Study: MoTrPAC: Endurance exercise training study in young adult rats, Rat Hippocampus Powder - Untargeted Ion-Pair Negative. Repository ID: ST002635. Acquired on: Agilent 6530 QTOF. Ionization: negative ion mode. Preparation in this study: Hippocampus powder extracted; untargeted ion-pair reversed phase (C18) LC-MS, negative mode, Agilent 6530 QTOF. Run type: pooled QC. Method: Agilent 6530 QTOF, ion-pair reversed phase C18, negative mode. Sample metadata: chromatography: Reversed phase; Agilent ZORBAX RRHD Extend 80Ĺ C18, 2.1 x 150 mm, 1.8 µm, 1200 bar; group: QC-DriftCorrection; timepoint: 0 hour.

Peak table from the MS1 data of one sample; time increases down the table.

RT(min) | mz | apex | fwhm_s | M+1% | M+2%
6.97 | 560.010 | 1.9e3 | 8 | - | -
6.97 | 919.061 | 1.9e3 | 5 | - | -
6.97 | 746.041 | 1.8e3 | 6 | - | -
6.97 | 634.049 | 1.6e3 | 6 | - | -
6.97 | 1009.066 | 1.5e3 | 4 | - | -
6.97 | 995.050 | 1.5e3 | 6 | - | -
6.97 | 1037.070 | 1.4e3 | 7 | - | -
6.99 | 1031.990 | 5.0e3 | 8 | 22 | -
6.99 | 819.994 | 3.7e3 | 6 | - | -
6.99 | 596.902 | 3.5e3 | 6 | - | -
6.99 | 672.003 | 3.4e3 | 7 | - | -
6.99 | 629.115 | 3.1e3 | 7 | - | -
6.99 | 300.049 | 3.1e3 | 7 | - | -
6.99 | 448.113 | 3.0e3 | 7 | - | -
6.99 | 222.978 | 2.7e3 | 9 | - | -
6.99 | 708.002 | 2.7e3 | 7 | - | -
6.99 | 813.975 | 2.3e3 | 6 | - | -
6.99 | 178.884 | 2.3e3 | 6 | - | -
6.99 | 947.950 | 2.3e3 | 5 | - | -
6.99 | 589.993 | 2.3e3 | 8 | - | -
6.99 | 835.959 | 1.8e3 | 6 | - | -
6.99 | 524.865 | 1.6e3 | 5 | - | -
6.99 | 719.958 | 1.5e3 | 4 | - | -
6.99 | 953.972 | 1.4e3 | 5 | - | -
6.99 | 753.179 | 1.4e3 | 11 | - | -
6.99 | 1165.024 | 1.4e3 | 4 | - | -
6.99 | 665.987 | 1.3e3 | 5 | - | -
6.99 | 693.985 | 1.3e3 | 7 | - | -
6.99 | 799.960 | 1.3e3 | 6 | - | -
6.99 | 1081.926 | 1.2e3 | 5 | - | -
6.99 | 687.969 | 1.2e3 | 6 | - | -
6.99 | 969.935 | 1.2e3 | 5 | - | -
6.99 | 1113.060 | 1.1e3 | 5 | - | -
7.00 | 490.927 | 5.4e3 | 6 | - | -
7.00 | 244.960 | 5.2e3 | 6 | - | -
7.00 | 356.953 | 4.6e3 | 7 | - | -
7.00 | 446.098 | 4.4e3 | 7 | 25 | -
7.00 | 484.910 | 3.8e3 | 6 | - | -
7.00 | 210.911 | 3.6e3 | 9 | - | -
7.00 | 624.904 | 2.8e3 | 6 | - | -
7.00 | 506.895 | 2.6e3 | 8 | - | -
7.00 | 618.887 | 2.2e3 | 6 | - | -
7.00 | 730.875 | 2.1e3 | 5 | - | -
7.00 | 805.979 | 1.9e3 | 7 | - | -
7.00 | 372.918 | 1.9e3 | 5 | - | -
7.00 | 596.010 | 1.6e3 | 8 | - | -
7.00 | 933.936 | 1.5e3 | 6 | - | -
7.00 | 470.894 | 1.4e3 | 6 | - | -
7.00 | 602.927 | 1.4e3 | 7 | - | -
7.00 | 212.934 | 1.2e3 | 7 | - | -
7.00 | 939.972 | 1.1e3 | 6 | - | -
7.00 | 582.886 | 1.1e3 | 5 | - | -
7.02 | 110.986 | 5.1e3 | 9 | - | -
7.02 | 378.935 | 4.4e3 | 7 | - | -
7.02 | 1051.947 | 2.4e3 | 16 | - | -
7.02 | 416.973 | 1.9e3 | 7 | - | -
7.02 | 640.868 | 1.7e3 | 5 | - | -
7.02 | 474.980 | 1.7e3 | 8 | - | -
7.02 | 752.860 | 1.6e3 | 5 | - | -
7.02 | 423.028 | 1.4e3 | 6 | - | -
7.02 | 1067.911 | 1.1e3 | 6 | - | -
7.04 | 558.078 | 2.5e3 | 10 | - | -
7.04 | 96.970 | 2.5e3 | 9 | - | -
7.04 | 738.842 | 1.1e3 | 7 | - | -
7.05 | 512.910 | 2.3e3 | 6 | - | -
7.05 | 476.911 | 1.8e3 | 7 | - | -
7.05 | 350.108 | 1.6e3 | 7 | - | -
7.05 | 610.886 | 1.3e3 | 7 | - | -
7.05 | 608.955 | 1.1e3 | 7 | - | -
7.07 | 229.012 | 5.7e3 | 13 | - | -
7.07 | 496.962 | 2.1e3 | 8 | - | -
7.07 | 630.934 | 1.7e3 | 7 | - | -
7.07 | 459.029 | 1.5e3 | 10 | - | -
7.07 | 550.112 | 1.5e3 | 5 | - | -
7.07 | 372.959 | 1.4e3 | 11 | - | -
7.07 | 498.892 | 1.4e3 | 5 | - | -
7.07 | 341.004 | 1.3e3 | 8 | - | -
7.07 | 364.920 | 1.2e3 | 10 | - | -
7.09 | 362.987 | 2.2e3 | 9 | - | -
7.09 | 482.948 | 1.3e3 | 7 | - | -
7.10 | 594.936 | 1.1e3 | 6 | - | -
7.12 | 498.985 | 1.3e3 | 4 | - | -
7.14 | 672.259 | 2.3e3 | 6 | - | -
7.14 | 991.166 | 1.8e3 | 4 | - | -
7.15 | 914.102 | 3.8e3 | 6 | 28 | -
7.15 | 894.045 | 2.1e3 | 7 | - | -
7.15 | 818.057 | 1.8e3 | 9 | - | -
7.15 | 985.138 | 1.7e3 | 5 | - | -
7.15 | 930.062 | 1.1e3 | 8 | - | -
7.17 | 820.089 | 2.5e3 | 9 | - | -
7.17 | 563.038 | 2.2e3 | 10 | - | -
7.17 | 864.122 | 1.5e3 | 7 | - | -
7.17 | 1010.207 | 1.4e3 | 4 | - | -
7.17 | 652.044 | 1.3e3 | 7 | - | -
7.17 | 812.042 | 1.1e3 | 7 | - | -
7.17 | 902.091 | 1.1e3 | 9 | - | -
7.19 | 698.078 | 5.0e3 | 9 | 33 | -
7.19 | 468.128 | 3.7e3 | 7 | - | -
7.19 | 328.937 | 3.0e3 | 7 | - | -
7.19 | 1023.618 | 1.4e3 | 5 | - | -
7.19 | 196.895 | 1.2e3 | 11 | - | -
7.19 | 1026.627 | 1.1e3 | 6 | - | -
7.20 | 601.078 | 4.5e3 | 6 | 50 | -
7.20 | 1012.632 | 4.0e3 | 8 | 82 | -
7.20 | 408.013 | 1.9e3 | 6 | - | -
7.20 | 603.049 | 1.6e3 | 9 | - | -
7.20 | 809.153 | 1.3e3 | 9 | - | -
7.20 | 831.129 | 1.1e3 | 9 | - | -
7.22 | 576.030 | 4.5e3 | 9 | - | -
7.22 | 1015.638 | 4.1e3 | 8 | 87 | -
7.22 | 638.025 | 3.9e3 | 9 | 31 | -
7.22 | 1064.627 | 3.0e3 | 8 | 68 | -
7.22 | 578.024 | 2.4e3 | 10 | - | -
7.22 | 655.995 | 1.5e3 | 8 | - | -
7.22 | 718.019 | 1.3e3 | 8 | - | -
7.22 | 772.100 | 1.2e3 | 8 | - | -
7.24 | 612.069 | 3.2e3 | 8 | 41 | -
7.24 | 982.152 | 2.6e3 | 9 | 57 | -
7.24 | 954.617 | 2.6e3 | 9 | 93 | -
7.24 | 700.076 | 2.5e3 | 8 | - | -
7.24 | 856.100 | 2.0e3 | 9 | - | -
7.24 | 802.027 | 2.0e3 | 9 | - | -
7.24 | 730.084 | 1.8e3 | 7 | - | -
7.24 | 766.086 | 1.8e3 | 9 | 34 | -
7.24 | 952.138 | 1.7e3 | 8 | - | -
7.24 | 1065.626 | 1.6e3 | 7 | - | -
7.24 | 951.607 | 1.3e3 | 7 | - | -
7.24 | 1006.648 | 1.3e3 | 5 | - | -
7.24 | 800.025 | 1.3e3 | 9 | - | -
7.25 | 720.053 | 4.5e3 | 10 | 53 | -
7.25 | 804.045 | 2.1e3 | 10 | - | -
7.25 | 722.060 | 2.0e3 | 6 | - | -
7.25 | 962.596 | 1.6e3 | 7 | - | -
7.25 | 660.008 | 1.4e3 | 12 | - | -
7.25 | 826.106 | 1.3e3 | 10 | - | -
7.25 | 842.073 | 1.3e3 | 9 | - | -
7.27 | 726.041 | 2.6e3 | 10 | - | -
7.27 | 508.108 | 2.1e3 | 7 | - | -
7.27 | 119.947 | 1.8e3 | 7 | - | -
7.27 | 196.029 | 1.8e3 | 6 | - | -
7.27 | 798.029 | 1.6e3 | 9 | - | -
7.27 | 880.035 | 1.5e3 | 11 | - | -
7.27 | 674.336 | 1.2e3 | 5 | - | -
7.29 | 747.081 | 4.6e3 | 12 | 38 | -
7.29 | 1029.115 | 2.5e3 | 6 | 36 | -
7.29 | 1127.091 | 1.9e3 | 6 | - | -
7.30 | 944.113 | 3.6e3 | 6 | 35 | -
7.30 | 692.113 | 2.6e3 | 7 | - | -
7.30 | 1105.111 | 1.7e3 | 6 | 64 | -
7.30 | 945.112 | 1.3e3 | 10 | - | -
7.30 | 966.094 | 1.3e3 | 6 | - | -
7.32 | 407.023 | 2.0e3 | 7 | - | -
7.32 | 1023.103 | 1.9e3 | 5 | - | -
7.32 | 629.129 | 1.3e3 | 9 | - | -
7.34 | 322.045 | 5.1e3 | 9 | - | -
7.34 | 61.989 | 4.7e3 | 10 | - | -
7.34 | 404.048 | 2.5e3 | 9 | - | -
7.34 | 426.030 | 2.2e3 | 11 | - | -
7.34 | 508.032 | 1.7e3 | 11 | - | -
7.34 | 984.003 | 1.5e3 | 11 | - | -
7.34 | 968.146 | 1.5e3 | 5 | - | -
7.34 | 420.016 | 1.4e3 | 9 | - | -
7.34 | 480.033 | 1.2e3 | 7 | - | -
7.35 | 604.056 | 4.9e3 | 7 | 27 | -
7.35 | 519.052 | 4.3e3 | 7 | - | -
7.35 | 667.078 | 3.8e3 | 6 | - | -
7.35 | 949.088 | 2.3e3 | 5 | - | -
7.35 | 905.127 | 1.8e3 | 5 | - | -
7.35 | 502.014 | 1.7e3 | 11 | - | -
7.35 | 358.946 | 1.4e3 | 14 | - | -
7.35 | 886.067 | 1.3e3 | 7 | - | -
7.35 | 702.030 | 1.1e3 | 7 | - | -
7.37 | 927.109 | 2.8e3 | 7 | - | -
7.37 | 541.043 | 2.7e3 | 5 | - | -
7.37 | 864.087 | 1.6e3 | 6 | - | -
7.37 | 344.027 | 1.2e3 | 8 | - | -
7.37 | 276.941 | 1.1e3 | 11 | - | -
7.39 | 259.023 | 3.2e3 | 11 | - | -
7.39 | 505.001 | 2.2e3 | 14 | 28 | -
7.39 | 498.982 | 1.8e3 | 26 | - | -
7.39 | 527.013 | 1.7e3 | 5 | - | -
7.39 | 566.107 | 1.5e3 | 9 | - | -
7.39 | 626.029 | 1.3e3 | 6 | - | -
7.39 | 588.088 | 1.2e3 | 7 | - | -
7.40 | 480.985 | 1.7e3 | 7 | - | -
7.42 | 422.999 | 2.6e3 | 14 | - | -
7.42 | 463.013 | 2.1e3 | 10 | - | -
7.42 | 587.002 | 2.1e3 | 8 | - | -
7.42 | 520.994 | 1.6e3 | 9 | - | -
7.42 | 580.983 | 1.4e3 | 5 | - | -
7.42 | 669.004 | 1.2e3 | 9 | - | -
7.44 | 116.929 | 4.1e3 | 18 | - | -
7.44 | 132.924 | 2.0e3 | 6 | - | -
7.44 | 469.029 | 1.3e3 | 6 | - | -
7.44 | 602.996 | 1.3e3 | 10 | - | -
7.44 | 665.113 | 1.1e3 | 5 | - | -
7.45 | 491.004 | 1.6e3 | 7 | - | -
7.45 | 171.987 | 1.2e3 | 17 | - | -
7.45 | 387.026 | 1.1e3 | 13 | - | -
7.47 | 552.064 | 1.2e3 | 7 | - | -
7.47 | 524.987 | 1.1e3 | 10 | - | -
7.49 | 187.982 | 1.9e3 | 9 | - | -
7.50 | 465.003 | 2.1e3 | 6 | - | -
7.50 | 474.973 | 1.3e3 | 5 | - | -
7.50 | 601.105 | 1.3e3 | 7 | - | -
7.50 | 914.102 | 1.3e3 | 5 | - | -
7.52 | 1024.007 | 4.0e3 | 7 | 29 | -
7.52 | 87.009 | 2.3e3 | 9 | - | -
7.52 | 733.004 | 2.3e3 | 5 | 36 | -
7.52 | 590.997 | 1.9e3 | 5 | - | -
7.52 | 1008.010 | 1.8e3 | 7 | - | -
7.52 | 985.005 | 1.3e3 | 6 | - | -
7.52 | 852.969 | 1.2e3 | 4 | - | -
7.54 | 481.008 | 5.5e3 | 9 | 20 | -
7.54 | 459.030 | 5.0e3 | 7 | - | -
7.54 | 103.004 | 3.6e3 | 7 | - | -
7.54 | 580.129 | 2.8e3 | 6 | - | -
7.54 | 606.997 | 2.6e3 | 6 | - | -
7.54 | 602.109 | 1.8e3 | 6 | - | -
7.54 | 355.004 | 1.5e3 | 6 | - | -
7.54 | 449.004 | 1.3e3 | 5 | - | -
7.54 | 622.973 | 1.2e3 | 21 | - | -
7.54 | 281.082 | 1.1e3 | 6 | - | -
7.55 | 350.110 | 5.0e3 | 6 | - | -
7.55 | 229.012 | 4.9e3 | 11 | - | -
7.55 | 600.977 | 2.0e3 | 15 | - | -
7.55 | 550.112 | 1.8e3 | 5 | - | -
7.55 | 572.094 | 1.7e3 | 5 | - | -
7.55 | 476.104 | 1.5e3 | 4 | - | -
7.55 | 575.000 | 1.5e3 | 4 | - | -
7.55 | 320.092 | 1.5e3 | 5 | - | -
7.55 | 437.001 | 1.3e3 | 8 | - | -
7.55 | 578.993 | 1.3e3 | 14 | - | -
7.55 | 458.074 | 1.3e3 | 7 | - | -
7.57 | 548.989 | 1.3e3 | 13 | - | -
7.59 | 572.992 | 1.8e3 | 16 | - | -
7.59 | 432.113 | 1.6e3 | 5 | - | -
7.60 | 489.042 | 2.1e3 | 7 | - | -
7.60 | 490.990 | 1.9e3 | 10 | - | -
7.60 | 100.934 | 1.7e3 | 11 | - | -
7.60 | 414.999 | 1.4e3 | 7 | - | -
7.62 | 217.003 | 2.2e3 | 13 | - | -
7.62 | 381.009 | 2.2e3 | 16 | - | -
7.62 | 221.030 | 2.0e3 | 6 | - | -
7.62 | 511.024 | 1.9e3 | 12 | - | -
7.62 | 522.966 | 1.9e3 | 10 | - | -
7.62 | 374.991 | 1.7e3 | 9 | - | -
7.62 | 473.033 | 1.3e3 | 8 | - | -
7.62 | 454.173 | 1.3e3 | 13 | - | -
7.62 | 1033.990 | 1.1e3 | 43 | - | -
7.64 | 59.015 | 2.3e3 | 16 | - | -
7.64 | 463.012 | 2.1e3 | 13 | - | -
7.64 | 1037.933 | 1.6e3 | 28 | 78 | -
7.64 | 562.989 | 1.5e3 | 11 | - | -
7.64 | 99.926 | 1.2e3 | 28 | - | -
7.64 | 538.992 | 1.1e3 | 10 | - | -
7.64 | 609.004 | 1.1e3 | 7 | - | -
7.65 | 587.004 | 2.9e3 | 7 | - | -
7.65 | 423.000 | 2.9e3 | 8 | - | -
7.65 | 1040.039 | 2.1e3 | 63 | - | -
7.65 | 456.993 | 1.4e3 | 12 | - | -
7.65 | 340.993 | 1.1e3 | 10 | - | -
7.67 | 982.019 | 2.3e3 | 88 | - | -
7.67 | 480.985 | 2.0e3 | 10 | - | -
7.67 | 604.973 | 1.5e3 | 7 | - | -
7.67 | 628.992 | 1.2e3 | 5 | - | -
7.67 | 115.921 | 1.1e3 | 10 | - | -
7.69 | 505.000 | 3.1e3 | 11 | 26 | -
7.69 | 214.181 | 2.5e3 | 14 | - | -
7.69 | 296.184 | 1.5e3 | 12 | - | -
7.69 | 608.117 | 1.5e3 | 6 | - | -
7.69 | 556.970 | 1.2e3 | 7 | - | -
7.69 | 143.992 | 1.2e3 | 13 | - | -
7.69 | 305.023 | 1.1e3 | 8 | - | -
7.69 | 516.952 | 1.1e3 | 28 | - | -
7.69 | 1052.949 | 1.1e3 | 19 | - | -
7.69 | 555.028 | 1.1e3 | 10 | - | -
7.69 | 299.006 | 1.1e3 | 45 | - | -
7.69 | 346.296 | 1.1e3 | 48 | - | -
7.70 | 704.118 | 4.4e3 | 6 | 29 | 25
7.70 | 482.083 | 3.7e3 | 5 | - | -
7.70 | 660.109 | 3.1e3 | 9 | - | -
7.70 | 476.066 | 2.8e3 | 6 | - | -
7.70 | 498.052 | 2.8e3 | 5 | - | -
7.70 | 564.087 | 2.2e3 | 4 | - | -
7.70 | 779.183 | 1.7e3 | 5 | - | -
7.70 | 387.025 | 1.7e3 | 11 | - | -
7.70 | 558.069 | 1.4e3 | 9 | - | -
7.70 | 469.031 | 1.4e3 | 11 | - | -
7.70 | 580.053 | 1.3e3 | 5 | - | -
7.70 | 407.021 | 1.2e3 | 8 | - | -
7.70 | 390.144 | 1.1e3 | 13 | - | -
7.72 | 682.134 | 2.7e3 | 4 | - | -
7.72 | 478.022 | 2.3e3 | 5 | - | -
7.72 | 682.090 | 2.1e3 | 7 | - | -
7.72 | 234.976 | 1.8e3 | 12 | - | -
7.72 | 463.073 | 1.7e3 | 6 | - | -
7.72 | 726.100 | 1.5e3 | 4 | - | -
7.72 | 141.017 | 1.4e3 | 22 | - | -
7.72 | 500.002 | 1.4e3 | 6 | - | -
7.72 | 571.023 | 1.3e3 | 5 | - | -
7.72 | 306.076 | 1.2e3 | 10 | - | -
7.72 | 1062.019 | 1.2e3 | 38 | - | -
7.74 | 325.015 | 5.7e3 | 6 | - | -
7.74 | 303.031 | 1.8e3 | 6 | - | -
7.74 | 460.983 | 1.6e3 | 10 | - | -
7.74 | 372.171 | 1.3e3 | 17 | - | -
7.74 | 622.989 | 1.3e3 | 10 | - | -
7.74 | 986.124 | 1.2e3 | 5 | - | -
7.74 | 726.987 | 1.2e3 | 13 | - | -
7.75 | 585.044 | 4.2e3 | 6 | - | -
7.75 | 363.007 | 4.1e3 | 7 | - | -
7.75 | 438.993 | 3.3e3 | 14 | - | -
7.75 | 527.010 | 3.3e3 | 10 | 23 | -
7.75 | 607.024 | 2.9e3 | 8 | - | -
7.75 | 520.995 | 2.7e3 | 13 | - | -
7.75 | 548.096 | 2.6e3 | 8 | - | -
7.75 | 423.025 | 2.4e3 | 6 | - | -
7.75 | 358.948 | 2.0e3 | 9 | - | -
7.75 | 563.057 | 1.9e3 | 7 | - | -
7.75 | 867.058 | 1.8e3 | 8 | - | -
7.75 | 496.193 | 1.7e3 | 6 | - | -
7.75 | 578.193 | 1.6e3 | 4 | - | -
7.75 | 511.227 | 1.6e3 | 6 | - | -
7.75 | 639.003 | 1.4e3 | 12 | - | -
7.75 | 119.947 | 1.4e3 | 14 | - | -
7.75 | 920.135 | 1.3e3 | 7 | - | -
7.77 | 541.033 | 5.2e3 | 7 | - | -
7.77 | 445.010 | 3.3e3 | 13 | - | -
7.77 | 563.014 | 2.4e3 | 5 | - | -
7.77 | 823.045 | 2.0e3 | 6 | - | -
7.77 | 602.999 | 1.9e3 | 13 | - | -
7.77 | 489.035 | 1.8e3 | 10 | - | -
7.77 | 584.993 | 1.2e3 | 11 | - | -
7.77 | 617.021 | 1.1e3 | 5 | - | -
7.77 | 660.987 | 1.1e3 | 5 | - | -
7.77 | 956.971 | 1.1e3 | 12 | - | -
7.79 | 801.061 | 2.4e3 | 5 | - | -
7.79 | 733.014 | 2.0e3 | 6 | - | -
7.79 | 1015.025 | 1.7e3 | 5 | - | -
7.79 | 548.975 | 1.6e3 | 6 | - | -
7.79 | 993.044 | 1.4e3 | 4 | - | -
7.79 | 570.077 | 1.3e3 | 8 | - | -
7.79 | 570.952 | 1.2e3 | 5 | - | -
7.79 | 494.965 | 1.2e3 | 5 | - | -
7.80 | 711.031 | 2.6e3 | 4 | - | -
7.80 | 168.991 | 2.3e3 | 10 | - | -
7.80 | 924.994 | 1.6e3 | 7 | - | -
7.80 | 642.980 | 1.5e3 | 6 | - | -
7.80 | 535.984 | 1.5e3 | 8 | - | -
7.80 | 830.987 | 1.2e3 | 6 | - | -
7.80 | 472.984 | 1.2e3 | 9 | - | -
7.80 | 852.972 | 1.1e3 | 5 | - | -
7.80 | 78.960 | 1.1e3 | 13 | - | -
7.80 | 343.999 | 1.1e3 | 9 | - | -
7.82 | 338.988 | 3.6e3 | 6 | - | -
7.84 | 96.970 | 2.9e3 | 8 | - | -
7.84 | 467.054 | 1.5e3 | 8 | - | -
7.85 | 775.036 | 2.9e3 | 5 | - | -
7.85 | 797.020 | 2.2e3 | 5 | - | -
7.85 | 360.974 | 1.9e3 | 8 | - | -
7.85 | 865.069 | 1.5e3 | 4 | - | -
7.85 | 82.955 | 1.3e3 | 5 | - | -
7.85 | 967.016 | 1.3e3 | 7 | - | -
7.85 | 988.999 | 1.1e3 | 4 | - | -
7.85 | 945.041 | 1.1e3 | 7 | - | -
7.87 | 605.040 | 5.5e3 | 7 | 20 | -
7.87 | 268.916 | 4.3e3 | 11 | - | -
7.87 | 685.012 | 3.9e3 | 6 | - | -
7.87 | 511.035 | 3.6e3 | 7 | - | -
7.87 | 983.993 | 2.5e3 | 13 | 39 | -
7.87 | 876.991 | 1.6e3 | 7 | 56 | -
7.87 | 855.005 | 1.5e3 | 6 | - | -
7.87 | 376.117 | 1.2e3 | 14 | - | -
7.89 | 929.076 | 4.7e3 | 6 | 36 | -
7.89 | 427.013 | 4.1e3 | 6 | - | -
7.89 | 951.057 | 3.6e3 | 7 | - | -
7.89 | 599.986 | 2.7e3 | 7 | - | -
7.89 | 1121.050 | 2.2e3 | 5 | - | -
7.89 | 1053.006 | 2.1e3 | 8 | - | -
7.89 | 536.990 | 2.0e3 | 8 | - | -
7.89 | 553.046 | 1.8e3 | 7 | - | -
7.89 | 481.016 | 1.6e3 | 6 | - | -
7.89 | 958.996 | 1.5e3 | 6 | - | -
7.89 | 898.964 | 1.2e3 | 5 | - | -
7.89 | 547.026 | 1.2e3 | 5 | - | -
7.90 | 420.999 | 5.3e3 | 6 | - | -
7.90 | 691.028 | 4.7e3 | 6 | - | -
7.90 | 1163.078 | 4.3e3 | 6 | 35 | -
7.90 | 1185.059 | 4.2e3 | 6 | 49 | 20
7.90 | 1031.027 | 3.8e3 | 6 | 41 | 29
7.90 | 405.031 | 3.5e3 | 6 | - | -
7.90 | 706.991 | 3.0e3 | 7 | - | -
7.90 | 767.020 | 2.8e3 | 7 | - | -
7.90 | 503.000 | 2.6e3 | 7 | - | -
7.90 | 748.007 | 1.6e3 | 5 | - | -
7.90 | 1037.041 | 1.6e3 | 4 | 54 | -
7.90 | 1179.036 | 1.3e3 | 4 | - | -
7.90 | 713.009 | 1.2e3 | 5 | - | -
7.90 | 520.975 | 1.1e3 | 4 | - | -
